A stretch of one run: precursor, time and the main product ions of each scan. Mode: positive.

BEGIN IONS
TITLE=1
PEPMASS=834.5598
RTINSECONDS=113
451.2197 12
473.2640 10
510.3400 1
532.3356 53
554.3134 7
834.5533 100
END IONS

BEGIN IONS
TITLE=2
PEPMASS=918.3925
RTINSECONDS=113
498.1542 2
510.3530 4
521.1430 3
532.3362 4
594.1666 8
638.1590 74
656.1699 7
918.3916 100
END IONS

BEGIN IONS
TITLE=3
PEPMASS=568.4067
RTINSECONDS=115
104.1083 2
184.0736 12
492.3467 7
510.3558 100
568.4087 15
END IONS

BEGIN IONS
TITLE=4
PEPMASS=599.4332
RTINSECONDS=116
59.0622 10
104.1068 4
184.0728 4
319.1960 100
436.2574 10
493.3526 6
510.3634 12
511.3412 7
511.3623 11
512.3495 19
512.3677 20
539.2213 3
539.3486 5
581.3752 5
END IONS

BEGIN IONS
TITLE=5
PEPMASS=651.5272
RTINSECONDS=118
59.0630 8
184.0728 17
185.0768 4
299.2117 1
473.2615 1
475.3794 1
510.3538 2
533.3279 2
589.8049 1
591.3020 1
633.4083 2
651.5308 100
END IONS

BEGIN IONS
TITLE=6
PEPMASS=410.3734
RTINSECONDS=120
57.0735 12
59.0626 39
71.0877 13
151.0752 19
152.0785 15
165.0894 21
166.0946 17
177.0903 17
294.2150 12
308.2294 17
322.2500 14
374.3118 18
392.3260 18
410.3765 100
END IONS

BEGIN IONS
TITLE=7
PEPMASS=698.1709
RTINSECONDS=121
184.0708 3
521.1353 11
580.3458 2
580.3678 2
594.1682 21
638.1573 100
656.1708 7
698.1774 50
END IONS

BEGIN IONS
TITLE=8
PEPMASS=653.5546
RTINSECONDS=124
59.0633 10
123.0932 1
184.0739 2
549.3046 1
593.3138 1
593.3639 1
635.4022 1
653.5452 100
END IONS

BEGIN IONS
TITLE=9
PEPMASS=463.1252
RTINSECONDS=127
149.0402 23
207.0267 28
207.0411 26
223.0665 100
266.9970 26
281.0447 53
281.0573 100
297.0855 61
355.0722 62
371.1004 43
430.0885 61
445.1309 34
446.1326 23
446.3660 23
END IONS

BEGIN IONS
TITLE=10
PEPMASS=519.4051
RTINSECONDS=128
239.1619 1
268.1358 1
295.1931 2
313.2851 1
321.2401 1
377.2663 4
405.2971 1
459.2000 6
459.2520 1
460.2575 1
483.3829 2
501.3935 5
502.3940 3
519.3990 100
END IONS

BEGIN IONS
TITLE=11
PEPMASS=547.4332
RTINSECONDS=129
86.0974 3
146.9815 23
147.9847 2
341.3040 9
342.3088 31
415.3212 4
433.3293 4
443.3174 2
487.2845 19
488.2820 100
529.4217 10
547.4314 61
END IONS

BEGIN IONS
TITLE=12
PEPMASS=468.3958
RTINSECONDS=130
133.0858 4
283.1741 27
335.2960 5
389.3395 5
391.3532 21
397.3522 12
404.3689 4
405.3651 19
405.3897 5
415.3566 100
433.3662 88
450.3591 5
451.3733 39
468.3935 87
END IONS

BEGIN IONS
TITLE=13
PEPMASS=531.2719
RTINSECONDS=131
119.0868 32
133.0645 5
274.2719 10
319.2612 6
341.2991 6
342.3044 11
348.3224 9
397.1991 5
471.2784 6
471.3058 4
472.3014 53
493.3224 10
513.3168 5
531.2753 100
END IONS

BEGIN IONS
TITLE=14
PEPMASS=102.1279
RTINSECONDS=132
57.0745 1
58.0674 3
60.0479 48
60.0850 23
74.0989 2
102.1296 100
END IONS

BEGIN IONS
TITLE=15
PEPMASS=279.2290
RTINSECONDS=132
98.9773 93
121.0330 4
149.0235 100
158.9960 54
159.0317 67
171.0367 7
173.0524 7
201.0468 54
205.0871 13
219.0206 7
219.0534 19
219.0870 17
223.1671 3
279.2256 32
END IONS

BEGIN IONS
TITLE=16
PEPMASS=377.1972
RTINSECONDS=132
169.0586 1
196.9173 3
221.0866 1
256.9636 16
294.1275 2
294.1852 1
294.2206 2
295.1931 16
313.2057 1
317.1876 7
319.1902 2
322.9102 3
336.1765 3
377.1973 100
END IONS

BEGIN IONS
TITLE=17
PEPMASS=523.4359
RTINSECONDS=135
104.1055 6
184.0715 34
215.1829 15
463.2796 3
463.3206 15
469.3941 36
487.3119 5
487.4139 35
505.3509 26
505.3971 16
505.4254 100
END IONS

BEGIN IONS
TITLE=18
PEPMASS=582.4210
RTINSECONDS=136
104.1081 2
184.0735 11
506.3603 7
524.3701 100
582.4227 14
END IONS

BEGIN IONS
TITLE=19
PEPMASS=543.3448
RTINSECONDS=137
104.1075 9
162.9524 2
236.9850 2
323.2283 1
341.2987 1
447.2201 2
459.2164 5
484.2577 2
506.2833 4
506.3552 14
508.4415 2
513.8051 5
514.3100 3
543.3447 100
END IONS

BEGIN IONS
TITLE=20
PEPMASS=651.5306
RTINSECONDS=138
59.0646 5
125.0010 2
184.0730 100
185.0750 15
524.3730 4
651.5287 50
END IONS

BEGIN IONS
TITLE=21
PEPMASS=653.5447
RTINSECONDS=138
59.0628 14
184.0710 1
185.0792 1
186.0799 1
487.2860 1
524.3704 2
525.3738 1
547.3539 1
636.4664 1
653.5408 100
END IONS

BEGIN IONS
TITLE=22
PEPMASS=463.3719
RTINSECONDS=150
165.0905 7
177.0928 2
205.1245 3
321.2396 3
345.2817 3
399.3281 1
403.2143 61
427.3570 25
428.3099 3
445.3648 8
446.1235 1
463.3745 100
END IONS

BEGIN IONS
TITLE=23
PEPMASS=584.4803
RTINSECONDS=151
219.1716 8
220.1792 6
277.2137 5
409.4072 6
497.2757 21
499.3745 7
503.4505 6
507.4426 5
513.4295 9
531.4430 21
539.4432 6
549.4535 42
567.4583 49
584.4836 100
END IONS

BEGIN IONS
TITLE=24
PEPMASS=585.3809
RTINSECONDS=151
161.1367 9
217.0360 9
219.1689 12
280.2327 13
437.2273 10
437.2465 17
465.3229 45
497.2635 29
498.2864 23
525.3002 11
532.4453 32
550.4573 52
567.4810 26
568.4605 100
END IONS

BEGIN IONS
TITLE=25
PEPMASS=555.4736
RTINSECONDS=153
59.0645 50
145.1059 2
184.0739 5
495.3705 17
497.2746 100
501.4471 4
538.4244 31
END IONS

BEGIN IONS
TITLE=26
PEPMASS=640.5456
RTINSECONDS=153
261.2195 1
279.2310 12
281.2510 1
297.2472 3
315.2546 4
324.2872 1
360.2582 1
391.3615 1
405.3788 1
541.4587 1
559.4711 6
577.4846 15
595.4920 7
640.5481 100
END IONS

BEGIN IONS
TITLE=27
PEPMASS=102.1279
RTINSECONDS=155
58.0688 3
60.0479 41
60.0841 27
74.0990 2
102.1296 100
END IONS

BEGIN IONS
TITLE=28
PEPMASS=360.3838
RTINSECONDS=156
77.0450 6
88.1150 8
105.0353 18
163.0739 100
268.2905 4
277.0968 5
293.2606 5
307.1913 6
325.2643 4
343.1045 8
343.1578 27
343.2466 12
343.2711 4
360.3820 29
END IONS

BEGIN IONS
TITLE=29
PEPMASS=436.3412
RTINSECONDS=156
100.1112 10
121.0318 2
149.0239 38
167.0326 12
249.1457 7
279.1635 7
294.2639 7
353.1958 10
353.2117 6
391.2808 39
392.2474 8
401.2929 2
418.3772 4
436.3473 100
END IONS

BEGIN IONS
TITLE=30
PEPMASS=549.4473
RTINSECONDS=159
119.0834 3
335.1133 3
371.2955 3
391.3597 2
429.2294 10
445.3209 2
489.1864 5
489.2527 6
489.3171 17
495.4213 3
513.4401 4
531.4384 28
532.2698 10
549.4391 100
END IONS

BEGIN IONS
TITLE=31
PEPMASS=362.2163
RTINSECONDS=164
230.1447 10
231.0813 6
241.9895 12
246.0908 19
256.1617 9
277.2164 6
279.1467 6
279.1749 13
279.2231 6
302.1546 50
320.1943 7
321.2144 7
345.2645 5
362.2177 100
END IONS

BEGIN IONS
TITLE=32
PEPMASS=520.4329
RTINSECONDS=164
184.0754 11
223.1683 15
239.1629 30
240.1674 18
251.2015 8
279.2295 13
303.2309 7
321.2068 8
341.2350 6
467.3824 15
485.3936 18
502.4023 5
503.3138 5
503.4077 100
END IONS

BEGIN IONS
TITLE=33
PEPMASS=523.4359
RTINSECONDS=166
184.0735 14
387.3204 6
436.2393 10
445.4028 14
451.3987 6
459.4245 13
463.2990 18
469.4021 25
469.4315 6
470.3917 7
487.4139 55
505.4187 100
506.3947 11
506.4271 32
END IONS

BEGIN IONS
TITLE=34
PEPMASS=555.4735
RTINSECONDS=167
59.0633 18
331.1581 1
413.2644 1
425.2852 1
497.2715 1
519.3380 2
555.4727 100
END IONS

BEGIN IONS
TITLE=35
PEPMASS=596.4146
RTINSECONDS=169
137.0607 16
161.0597 2
403.3566 71
427.3593 3
468.3630 5
525.4675 2
536.3598 2
543.3648 14
543.4769 6
561.4855 24
578.4758 2
579.3823 2
579.4921 7
596.4107 100
END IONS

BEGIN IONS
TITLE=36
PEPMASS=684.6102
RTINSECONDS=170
88.1140 32
281.2550 1
297.2665 1
504.2864 1
569.4044 3
599.4587 2
606.4421 2
616.1484 1
621.4289 1
621.4520 3
622.4523 1
624.3420 5
624.8323 1
684.6142 100
END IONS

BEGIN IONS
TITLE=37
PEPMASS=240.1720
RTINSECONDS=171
84.0847 6
85.0413 36
113.0689 6
114.0494 9
115.0154 8
127.0871 100
153.0765 5
153.1019 8
180.9747 9
195.1238 4
198.0899 18
198.1171 9
198.1648 11
223.1172 15
END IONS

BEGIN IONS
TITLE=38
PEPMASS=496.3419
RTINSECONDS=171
89.0590 3
163.1153 3
184.0740 14
283.1661 3
283.1761 8
355.3218 5
405.3640 5
414.2606 7
435.2823 6
443.3797 9
443.3953 3
461.3980 30
479.3912 16
496.3346 100
END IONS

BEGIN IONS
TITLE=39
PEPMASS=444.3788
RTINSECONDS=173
59.0629 39
88.1139 2
281.2472 2
299.1736 2
315.1732 3
381.3723 2
391.3580 4
399.2468 6
408.3893 2
409.3748 2
426.4095 2
427.3050 5
427.3502 2
444.3797 100
END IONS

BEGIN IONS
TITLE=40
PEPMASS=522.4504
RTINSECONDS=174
88.1141 6
109.1051 3
184.0758 13
259.1739 3
333.2804 3
350.3201 5
439.2718 3
451.4013 3
469.4025 46
487.4105 41
504.3412 9
504.4077 7
505.4254 100
522.4448 95
END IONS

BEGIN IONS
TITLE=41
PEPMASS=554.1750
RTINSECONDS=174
73.0478 2
207.0322 11
223.0632 25
266.9991 21
281.0508 24
297.0836 6
341.0134 4
355.0686 81
371.1013 100
445.1255 3
519.1404 5
537.1445 11
554.1762 26
END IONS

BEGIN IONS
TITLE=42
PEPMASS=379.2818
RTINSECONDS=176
84.0846 3
101.1093 5
213.0930 4
214.9520 15
236.1423 5
252.1723 3
258.9684 15
296.1542 12
296.1873 11
319.1559 4
319.1875 5
361.3429 10
362.2329 3
379.2797 100
END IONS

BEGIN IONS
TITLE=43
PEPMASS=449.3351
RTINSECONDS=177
59.0633 100
59.0769 13
59.0836 4
95.0856 2
184.0757 13
283.1582 16
289.2625 12
366.2046 13
403.3452 5
414.3394 9
431.3533 5
431.4119 14
END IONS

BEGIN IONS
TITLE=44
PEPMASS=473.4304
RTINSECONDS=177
88.0770 2
88.1135 98
413.2677 2
438.4031 3
473.4300 100
END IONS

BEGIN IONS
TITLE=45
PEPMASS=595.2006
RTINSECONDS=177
59.0621 12
164.9130 2
524.4531 16
542.4380 16
542.4614 23
559.4759 20
560.4666 42
560.4891 6
577.4896 26
578.4824 24
595.2023 100
END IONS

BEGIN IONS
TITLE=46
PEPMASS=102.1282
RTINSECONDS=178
58.0687 3
59.0664 1
60.0480 49
60.0848 27
72.0850 1
74.0989 2
102.1295 100
END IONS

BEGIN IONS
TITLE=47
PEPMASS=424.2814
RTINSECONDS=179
96.9940 2
133.0894 4
166.0677 1
222.1246 3
237.1486 31
239.1411 1
239.1516 4
265.1302 1
266.1524 9
337.1844 1
378.2888 1
407.3396 7
422.2626 13
424.2805 100
END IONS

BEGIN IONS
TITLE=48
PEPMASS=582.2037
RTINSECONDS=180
223.0710 3
266.9973 4
355.0816 4
371.0979 26
546.4931 10
582.2046 100
END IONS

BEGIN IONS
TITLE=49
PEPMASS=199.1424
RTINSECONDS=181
74.0984 12
98.9596 11
98.9768 25
114.0320 8
116.9497 24
129.1007 12
140.0002 9
157.0974 29
157.1333 17
157.9664 7
157.9752 30
158.0121 17
181.1308 12
199.1430 100
END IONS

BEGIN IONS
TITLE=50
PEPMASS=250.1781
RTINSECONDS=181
59.0622 4
84.0795 5
108.0800 2
123.0796 6
124.0848 18
166.1333 25
167.1516 2
167.1653 1
208.1088 7
208.1436 6
208.1790 21
208.1890 7
233.2039 3
250.1790 100
END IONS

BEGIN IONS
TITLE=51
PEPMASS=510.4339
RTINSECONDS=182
88.1137 8
102.1312 9
104.1052 13
125.1060 9
133.0835 14
177.1149 6
184.0727 31
283.1830 6
433.3326 6
475.3844 11
492.3590 11
493.3510 10
493.4052 100
510.4302 97
END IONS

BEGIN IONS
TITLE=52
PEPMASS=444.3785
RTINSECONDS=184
59.0634 29
100.1154 6
185.1110 5
309.2080 9
310.2123 42
324.2276 16
381.3654 8
381.3881 8
384.2422 10
399.2422 6
409.3680 7
427.3008 11
427.3827 7
444.3788 100
END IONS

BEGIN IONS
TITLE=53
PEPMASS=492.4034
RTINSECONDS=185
101.1062 12
102.1279 68
251.0450 21
307.1117 37
320.3328 8
338.3384 6
363.1728 86
367.2808 9
409.2086 12
411.0970 6
419.2309 69
457.1670 6
457.3665 9
475.2986 100
END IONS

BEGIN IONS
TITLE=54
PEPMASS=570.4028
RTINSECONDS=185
377.3418 100
385.2095 4
401.3414 4
419.3461 3
481.4321 3
499.3505 3
499.4472 16
517.3535 13
517.4570 13
535.3479 7
535.4665 11
553.3647 13
553.4379 5
553.4737 15
END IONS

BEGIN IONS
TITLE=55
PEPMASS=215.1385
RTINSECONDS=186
69.9610 21
89.0358 22
113.9506 100
127.0900 9
131.0819 30
141.9600 9
154.9777 96
156.0861 18
157.0958 11
173.0933 32
173.1315 31
174.0086 17
198.1325 16
215.1355 64
END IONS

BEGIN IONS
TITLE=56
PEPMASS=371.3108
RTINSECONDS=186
59.0627 33
88.1218 7
101.0638 9
129.0591 16
266.9984 23
288.0890 16
310.3065 16
318.3311 17
330.2459 100
354.3451 9
354.3532 20
355.0620 9
355.0780 9
371.3156 51
END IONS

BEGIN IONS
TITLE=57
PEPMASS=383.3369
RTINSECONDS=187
309.2087 7
323.2244 100
324.2245 3
325.2815 2
341.2296 6
END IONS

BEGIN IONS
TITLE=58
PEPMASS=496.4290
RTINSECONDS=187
104.1056 15
184.0738 57
283.1732 9
411.2330 7
414.2682 12
425.3744 7
433.3996 7
436.1992 17
443.3903 100
452.2541 23
461.3719 10
461.4012 59
478.3251 30
479.3950 44
END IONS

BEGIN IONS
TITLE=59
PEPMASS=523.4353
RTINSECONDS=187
109.1053 8
165.1706 8
219.1759 7
367.2870 9
405.2301 36
463.2761 33
469.4156 15
488.4159 27
491.3052 14
505.4119 19
505.4339 31
506.3968 10
506.4305 60
523.4315 100
END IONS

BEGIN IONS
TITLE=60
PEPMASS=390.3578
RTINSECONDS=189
88.1160 6
129.0501 2
257.2352 3
263.2335 1
329.2354 16
330.2465 59
331.2548 6
349.0533 3
355.2403 3
355.2899 32
373.2177 5
373.3145 2
373.3294 5
390.3588 100
END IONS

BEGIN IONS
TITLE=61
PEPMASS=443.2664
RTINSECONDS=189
98.9789 2
309.2097 76
323.2250 100
324.2248 2
383.2455 32
END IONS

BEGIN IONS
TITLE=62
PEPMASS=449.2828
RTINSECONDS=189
59.0631 17
104.9919 4
315.2242 6
367.2826 100
389.2609 27
431.3554 2
449.2857 35
END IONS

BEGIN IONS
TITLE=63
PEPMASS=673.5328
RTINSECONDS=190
315.2263 2
329.2440 100
367.2803 15
389.2639 6
613.5049 3
673.5297 73
END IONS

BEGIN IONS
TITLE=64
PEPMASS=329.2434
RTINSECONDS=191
62.0635 3
80.9766 1
88.1134 2
98.9844 15
174.9951 8
176.9931 4
250.9940 3
252.9949 5
253.0138 2
270.1436 2
294.2890 3
312.1480 2
312.3008 4
329.2424 100
END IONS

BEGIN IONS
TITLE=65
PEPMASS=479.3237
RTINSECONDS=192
59.0632 18
88.0735 1
88.1139 53
89.1171 14
309.1956 5
309.2160 2
323.2306 8
383.2434 8
413.2668 1
419.2108 8
419.3546 5
461.3739 17
461.4011 2
479.3249 100
END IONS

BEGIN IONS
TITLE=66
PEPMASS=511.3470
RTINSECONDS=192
59.0624 14
184.0728 6
391.2079 2
404.1788 2
407.2591 2
429.2275 2
429.2566 5
448.3566 2
449.2709 2
451.2494 3
451.2751 2
466.3530 1
476.3915 3
511.3526 100
END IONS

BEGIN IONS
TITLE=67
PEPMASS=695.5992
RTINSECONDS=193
350.3021 16
351.3083 100
367.2815 4
368.2818 2
580.5301 24
580.5546 6
635.4479 12
695.5894 38
END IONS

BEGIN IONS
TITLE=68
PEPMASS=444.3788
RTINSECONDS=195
59.0635 48
324.2279 1
444.3789 100
END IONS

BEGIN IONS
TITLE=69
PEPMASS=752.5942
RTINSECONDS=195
184.0724 46
221.1751 42
249.1742 9
250.1740 21
266.1746 10
362.3030 18
367.2551 4
367.2953 4
391.2817 12
408.3089 100
692.3598 5
692.4011 4
693.3558 4
752.5903 12
END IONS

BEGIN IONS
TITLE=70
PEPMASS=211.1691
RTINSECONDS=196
69.9876 41
81.0712 22
88.1157 100
88.1226 23
91.0683 47
149.0545 30
149.0603 45
165.1251 63
168.1111 63
169.0930 79
169.1127 16
END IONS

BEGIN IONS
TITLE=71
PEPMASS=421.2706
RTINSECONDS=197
88.1146 2
113.0014 14
169.0258 66
240.9915 2
256.9551 2
257.0043 11
314.0026 2
325.0437 6
326.0369 6
338.2049 4
338.2196 2
403.3547 2
404.2141 5
421.2704 100
END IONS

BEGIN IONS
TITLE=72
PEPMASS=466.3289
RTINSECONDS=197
74.1010 2
113.0036 3
133.0926 3
223.0614 6
224.0501 3
225.0648 4
283.9024 3
343.0151 4
421.2598 10
431.0873 30
448.3862 3
449.1023 13
449.3401 13
466.3315 100
END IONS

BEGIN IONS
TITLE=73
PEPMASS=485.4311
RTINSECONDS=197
55.0633 1
59.0626 2
83.0857 6
100.1141 65
432.3765 4
432.4037 4
450.4073 4
485.4244 100
END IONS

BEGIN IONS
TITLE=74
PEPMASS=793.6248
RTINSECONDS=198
184.0719 27
221.1756 34
250.1799 37
266.1733 14
294.1663 9
362.3078 10
391.2869 21
408.3093 100
413.2723 12
673.3834 8
733.3946 13
775.5302 25
776.4177 8
793.6257 13
END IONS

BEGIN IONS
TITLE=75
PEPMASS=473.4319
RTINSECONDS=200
88.1139 16
102.1299 2
301.1425 5
353.2316 5
413.2661 100
414.2715 2
473.4292 25
END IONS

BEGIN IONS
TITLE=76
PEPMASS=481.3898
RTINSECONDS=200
59.0631 10
88.1136 43
89.1161 19
169.0262 47
373.9698 11
413.2600 11
421.2558 21
421.2802 23
445.3675 34
446.3666 15
446.3825 25
463.3695 39
464.3785 45
481.3965 100
END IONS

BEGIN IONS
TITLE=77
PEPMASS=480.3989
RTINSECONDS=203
59.0642 5
88.1133 65
89.1168 29
90.1183 7
177.0926 4
399.3591 9
403.3618 5
414.2626 5
445.3609 16
462.3333 5
462.3667 5
463.3171 4
463.3800 24
480.3965 100
END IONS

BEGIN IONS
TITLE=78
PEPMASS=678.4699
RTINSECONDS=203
184.0729 16
559.1586 1
616.1788 2
617.1483 3
617.1750 3
618.1829 36
618.3987 3
625.4836 1
678.4639 100
END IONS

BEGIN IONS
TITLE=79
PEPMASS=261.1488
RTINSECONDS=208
88.1128 5
98.9760 100
99.9800 21
140.0009 26
141.0039 16
141.0392 12
158.9961 16
159.0327 23
159.9987 14
160.0365 21
200.0582 6
201.0615 13
201.0981 7
220.0939 6
END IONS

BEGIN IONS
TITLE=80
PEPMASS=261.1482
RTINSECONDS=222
98.9775 100
99.9779 28
140.0013 24
141.0065 35
141.0390 26
159.0331 22
159.9688 3
159.9986 27
160.0357 29
178.0629 7
200.0595 14
201.0641 30
201.1003 14
205.1132 15
END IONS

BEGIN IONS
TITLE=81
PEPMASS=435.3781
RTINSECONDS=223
88.1138 11
100.1109 1
127.0922 1
184.0713 3
267.1322 2
334.1931 4
348.3398 1
352.1700 10
352.2123 4
393.2711 3
417.3660 4
435.3769 100
END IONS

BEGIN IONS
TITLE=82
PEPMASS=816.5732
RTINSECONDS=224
184.0723 14
185.0754 1
676.4548 1
716.4916 1
798.5576 16
813.9669 1
816.5690 100
END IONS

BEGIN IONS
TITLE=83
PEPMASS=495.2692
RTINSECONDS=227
301.1395 3
323.3488 7
341.3611 3
379.3544 3
413.2658 100
421.3659 4
445.3666 4
477.3907 21
495.2693 17
END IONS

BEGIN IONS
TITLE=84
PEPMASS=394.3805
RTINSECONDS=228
59.0636 85
71.0870 10
113.1311 10
149.0230 76
150.0284 95
151.0281 100
152.0323 32
168.0389 17
169.0364 16
170.0431 7
195.1212 42
311.1764 8
349.3289 7
377.3309 45
END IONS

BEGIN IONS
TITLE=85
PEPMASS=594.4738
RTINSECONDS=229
100.1145 10
261.2175 5
279.2316 68
429.3648 5
457.0059 6
463.3903 9
487.0591 7
523.4479 16
531.4657 6
541.4413 6
541.4633 15
559.4704 81
577.4837 60
594.4739 100
END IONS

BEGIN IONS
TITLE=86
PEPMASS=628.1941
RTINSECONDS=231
207.0332 7
223.0641 24
241.0749 3
267.0000 20
281.0524 20
297.0826 8
341.0188 19
355.0709 94
371.1019 100
429.0895 15
445.1201 29
593.1592 8
611.1677 6
628.1943 64
END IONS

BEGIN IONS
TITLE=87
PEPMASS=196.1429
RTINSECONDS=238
69.9625 3
69.9677 5
71.9402 12
73.0314 5
112.0482 6
112.0548 20
113.9508 100
113.9884 7
136.0451 2
154.0995 38
154.9778 79
155.0120 5
179.0878 15
196.1450 71
END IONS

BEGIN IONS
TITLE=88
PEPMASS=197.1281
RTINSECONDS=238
113.0349 65
113.9509 17
114.0929 11
137.1338 4
138.0891 4
152.9200 34
155.0830 61
155.1213 13
155.9773 13
197.1306 100
END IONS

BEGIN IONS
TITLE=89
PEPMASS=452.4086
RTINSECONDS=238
59.0609 7
88.1140 7
102.1247 7
121.1036 4
133.0915 4
185.1334 6
239.1500 38
279.2375 6
365.2221 6
369.2128 4
417.3761 100
435.2271 9
435.3794 85
435.4024 6
END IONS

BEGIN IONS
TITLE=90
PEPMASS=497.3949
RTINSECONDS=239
59.0622 23
88.1139 1
184.0718 3
283.1736 2
415.2587 3
415.2858 3
437.3394 3
462.3661 1
480.3712 3
497.3900 100
END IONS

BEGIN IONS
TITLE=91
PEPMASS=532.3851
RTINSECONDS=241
129.0544 10
209.1604 3
259.1527 12
289.2898 7
313.2760 10
325.3142 6
333.3102 8
353.3097 9
370.3290 8
403.2484 5
497.3723 7
497.3903 5
515.3790 5
532.3846 100
END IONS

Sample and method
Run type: pooled QC
Method: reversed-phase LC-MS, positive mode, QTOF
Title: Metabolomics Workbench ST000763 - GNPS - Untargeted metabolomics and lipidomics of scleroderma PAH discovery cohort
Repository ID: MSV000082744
